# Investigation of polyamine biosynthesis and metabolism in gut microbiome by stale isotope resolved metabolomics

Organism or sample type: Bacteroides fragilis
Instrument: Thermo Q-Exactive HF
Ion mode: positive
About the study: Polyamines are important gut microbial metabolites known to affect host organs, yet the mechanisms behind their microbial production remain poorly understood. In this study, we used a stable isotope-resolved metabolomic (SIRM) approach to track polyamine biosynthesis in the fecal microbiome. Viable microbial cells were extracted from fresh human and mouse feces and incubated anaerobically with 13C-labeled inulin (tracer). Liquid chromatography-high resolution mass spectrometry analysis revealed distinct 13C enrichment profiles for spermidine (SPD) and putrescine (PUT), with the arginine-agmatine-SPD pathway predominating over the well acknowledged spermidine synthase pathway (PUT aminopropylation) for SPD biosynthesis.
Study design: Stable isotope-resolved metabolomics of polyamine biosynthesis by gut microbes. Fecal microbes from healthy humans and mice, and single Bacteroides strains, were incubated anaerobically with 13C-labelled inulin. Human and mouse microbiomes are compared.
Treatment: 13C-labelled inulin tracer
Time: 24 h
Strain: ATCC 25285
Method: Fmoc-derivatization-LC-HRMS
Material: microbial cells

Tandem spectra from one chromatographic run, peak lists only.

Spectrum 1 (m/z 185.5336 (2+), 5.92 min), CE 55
55.055 804; 56.966 1624
70.066 1137; 70.988 695
72.045 895; 72.081 725
74.097 621; 78.090 639
80.543 599; 80.694 641
84.960 9999; 86.097 1040
97.008 890; 102.971 2015
106.992 650; 112.113 1056
125.987 751; 129.139 906
130.065 1060; 134.013 897
140.050 726; 140.107 1567
142.464 645; 143.997 744
156.975 674; 157.076 1696
158.060 633; 162.007 669
163.019 744; 167.061 6968
174.985 4107; 176.014 1215
204.186 1589; 207.985 746
304.860 1060; 304.879 1767

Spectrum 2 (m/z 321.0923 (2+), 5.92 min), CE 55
56.966 450; 70.066 478
84.045 420; 84.081 545
91.055 531; 99.092 934
105.070 742; 120.081 764
134.097 465; 145.050 493
162.091 724; 178.078 4526
179.086 9999; 180.089 1250
216.978 589; 226.087 442
228.102 596; 248.144 435
283.144 452; 295.144 1067
299.003 426

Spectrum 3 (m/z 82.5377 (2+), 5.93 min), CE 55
55.055 649; 56.966 9701
58.505 756; 67.511 1688
71.030 9999; 71.530 710
72.029 756; 76.516 881
79.019 611; 80.035 2181
80.536 457; 82.538 1805
100.025 2364; 118.035 641
148.969 407

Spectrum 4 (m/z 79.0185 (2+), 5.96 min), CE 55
56.966 5341; 60.045 419
60.987 569; 67.511 992
76.516 1267; 79.019 424
79.022 411; 85.521 649
95.050 843; 97.008 9999
120.024 1294

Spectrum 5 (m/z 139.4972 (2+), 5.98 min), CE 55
53.490 1523; 54.801 1546
59.083 1582; 65.667 2091
68.321 2057; 68.341 2276
69.034 5117; 69.045 3161
72.273 1731; 74.124 1727
77.362 1678; 77.611 1561
89.472 1827; 98.898 3425
106.793 1665; 112.386 1859
116.966 1738; 116.972 1857
118.250 1708; 119.784 1672
129.438 1878; 157.047 1874
161.801 1716; 169.073 2005
174.985 9999; 182.894 1747
198.001 1996; 203.668 9223
242.127 2043

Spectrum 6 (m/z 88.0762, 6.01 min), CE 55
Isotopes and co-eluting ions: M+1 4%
62.897 51; 70.066 75
70.902 73; 80.961 54
88.076 9999

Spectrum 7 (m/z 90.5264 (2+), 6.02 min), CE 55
56.966 6610; 58.693 1682
60.935 1355; 60.987 1518
65.039 3565; 65.696 1587
68.348 1823; 68.381 1650
68.407 1525; 68.953 9999
71.250 1467; 72.938 1693
77.420 1531; 80.747 1794
84.454 1630; 87.005 1880
92.492 1682; 98.471 1499
106.997 1523; 113.964 6254
124.917 1550; 127.903 1720
131.974 2003; 181.396 1501

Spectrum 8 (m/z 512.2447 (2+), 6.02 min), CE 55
72.082 560; 127.087 823
169.097 956; 178.078 4248
179.086 9999; 180.089 1413
201.069 467; 203.906 621

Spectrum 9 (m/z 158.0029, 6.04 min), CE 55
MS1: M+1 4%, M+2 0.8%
78.998 4067; 97.008 9999
106.992 3928; 120.024 749
125.003 5200; 130.008 414
148.018 418

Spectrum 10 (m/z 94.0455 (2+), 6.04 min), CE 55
53.039 1208; 56.966 635
63.378 654; 67.055 1854
68.483 645; 68.488 608
68.514 705; 71.030 1810
71.315 640; 71.354 718
80.932 1041; 82.477 789
85.155 618; 90.531 1298
91.002 7252; 91.055 912
91.482 782; 92.000 1214
92.500 655; 98.943 658
99.537 1125; 100.487 887
101.005 790; 101.978 669
102.181 632; 102.510 816
104.908 631; 121.958 6108
123.955 1973; 130.958 5743
132.955 1871; 137.672 611
148.969 9999; 150.966 3494
166.980 813; 171.985 1820

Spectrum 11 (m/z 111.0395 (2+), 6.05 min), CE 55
54.702 1507; 63.067 1514
63.129 1991; 64.464 1374
68.953 9999; 69.071 1722
70.942 3693; 71.989 1726
74.022 1559; 74.056 1402
74.091 1642; 77.155 1588
83.061 1594; 86.993 3261
95.061 3938; 96.531 7021
98.251 1523; 100.025 4006
101.879 1390; 105.004 6586
105.537 3759; 106.005 2539
128.020 1827; 154.696 1341
166.726 1802; 188.875 1477
206.632 2849

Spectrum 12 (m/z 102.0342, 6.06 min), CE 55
60.987 1017; 78.998 3269
97.008 9999
